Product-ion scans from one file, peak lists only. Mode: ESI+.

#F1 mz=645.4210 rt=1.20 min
| m/z (Th) | RA |
| --- | --- |
| 618.414 | 1000 |
| 352.151 | 159 |
| 278.112 | 61 |
| 334.135 | 44 |
| 341.304 | 33 |
| 547.461 | 24 |
| 180.140 | 23 |
| 133.088 | 21 |
| 379.157 | 20 |
| 177.114 | 17 |
| 296.126 | 15 |
| 339.293 | 15 |
| 628.476 | 14 |
| 617.406 | 12 |

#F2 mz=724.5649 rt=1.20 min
| m/z (Th) | RA |
| --- | --- |
| 583.498 | 1000 |
| 337.260 | 243 |
| 338.268 | 163 |
| 387.260 | 163 |
| 184.068 | 80 |
| 583.453 | 80 |
| 187.077 | 70 |
| 333.236 | 70 |

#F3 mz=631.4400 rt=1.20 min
| m/z (Th) | RA |
| --- | --- |
| 604.428 | 1000 |
| 71.085 | 48 |
| 533.464 | 37 |
| 334.140 | 29 |
| 180.140 | 26 |
| 278.121 | 18 |
| 586.428 | 18 |
| 85.101 | 13 |
| 99.116 | 13 |
| 141.160 | 13 |
| 339.290 | 13 |
| 548.405 | 13 |
| 57.070 | 11 |
| 89.059 | 11 |

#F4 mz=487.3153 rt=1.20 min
| m/z (Th) | RA |
| --- | --- |
| 280.225 | 1000 |
| 209.192 | 394 |
| 469.308 | 379 |
| 357.254 | 332 |
| 149.074 | 137 |
| 261.124 | 108 |
| 132.047 | 49 |
| 114.038 | 48 |
| 184.099 | 28 |
| 238.221 | 28 |
| 243.117 | 28 |
| 339.240 | 28 |
| 72.043 | 22 |
| 83.087 | 22 |

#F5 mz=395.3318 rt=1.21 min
| m/z (Th) | RA |
| --- | --- |
| 69.069 | 1000 |
| 318.225 | 536 |
| 293.235 | 464 |
| 83.088 | 282 |
| 253.192 | 208 |
| 125.135 | 167 |
| 211.145 | 167 |
| 251.172 | 167 |
| 259.173 | 167 |
| 336.236 | 167 |
| 57.071 | 124 |
| 81.070 | 124 |
| 95.085 | 124 |
| 123.115 | 124 |

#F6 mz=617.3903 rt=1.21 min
| m/z (Th) | RA |
| --- | --- |
| 590.376 | 1000 |
| 352.149 | 140 |
| 334.148 | 72 |
| 278.117 | 55 |
| 352.141 | 41 |
| 590.328 | 32 |
| 133.088 | 30 |
| 180.136 | 28 |
| 519.430 | 25 |
| 177.112 | 21 |
| 296.119 | 18 |
| 313.264 | 17 |
| 379.157 | 13 |
| 85.102 | 11 |

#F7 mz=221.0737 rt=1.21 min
| m/z (Th) | RA |
| --- | --- |
| 177.047 | 1000 |
| 221.077 | 550 |
| 133.075 | 256 |
| 164.041 | 66 |
| 203.061 | 40 |
| 165.049 | 34 |
| 170.084 | 24 |
| 144.077 | 24 |
| 91.055 | 14 |
| 145.085 | 14 |
| 176.011 | 14 |
| 107.049 | 11 |
| 131.058 | 11 |
| 132.043 | 11 |

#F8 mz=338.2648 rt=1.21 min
| m/z (Th) | RA |
| --- | --- |
| 81.069 | 1000 |
| 220.169 | 1000 |
| 67.054 | 598 |
| 70.065 | 598 |
| 93.067 | 598 |
| 109.102 | 598 |
| 198.147 | 598 |
| 56.050 | 402 |
| 57.069 | 402 |
| 69.069 | 402 |
| 79.052 | 402 |
| 82.070 | 402 |
| 84.044 | 402 |
| 95.082 | 402 |

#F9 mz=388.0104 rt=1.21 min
| m/z (Th) | RA |
| --- | --- |
| 361.010 | 1000 |
| 129.053 | 475 |
| 164.039 | 407 |
| 184.162 | 279 |
| 111.041 | 230 |
| 101.060 | 229 |
| 71.086 | 154 |
| 57.069 | 90 |
| 163.031 | 40 |
| 83.086 | 30 |
| 121.099 | 30 |
| 133.083 | 30 |
| 283.286 | 30 |
| 97.101 | 20 |

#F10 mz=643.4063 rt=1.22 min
| m/z (Th) | RA |
| --- | --- |
| 616.401 | 1000 |
| 352.153 | 126 |
| 278.116 | 43 |
| 334.142 | 40 |
| 296.126 | 30 |
| 545.417 | 28 |
| 359.253 | 27 |
| 180.138 | 25 |
| 339.285 | 18 |
| 93.069 | 16 |

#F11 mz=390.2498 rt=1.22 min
| m/z (Th) | RA |
| --- | --- |
| 102.092 | 1000 |
| 390.247 | 244 |
| 123.119 | 237 |
| 225.965 | 85 |
| 84.078 | 54 |
| 95.085 | 54 |
| 146.118 | 54 |
| 226.962 | 54 |
| 254.978 | 54 |
| 128.104 | 40 |
| 362.999 | 40 |
| 73.050 | 27 |
| 81.068 | 27 |
| 98.982 | 27 |

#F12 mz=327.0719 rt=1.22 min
| m/z (Th) | RA |
| --- | --- |
| 164.038 | 1000 |
| 98.983 | 891 |
| 163.032 | 259 |
| 165.048 | 210 |
| 235.107 | 82 |
| 327.074 | 70 |
| 293.084 | 62 |
| 80.972 | 47 |
| 153.071 | 28 |
| 215.024 | 23 |
| 233.036 | 14 |
| 152.058 | 11 |
| 182.049 | 11 |
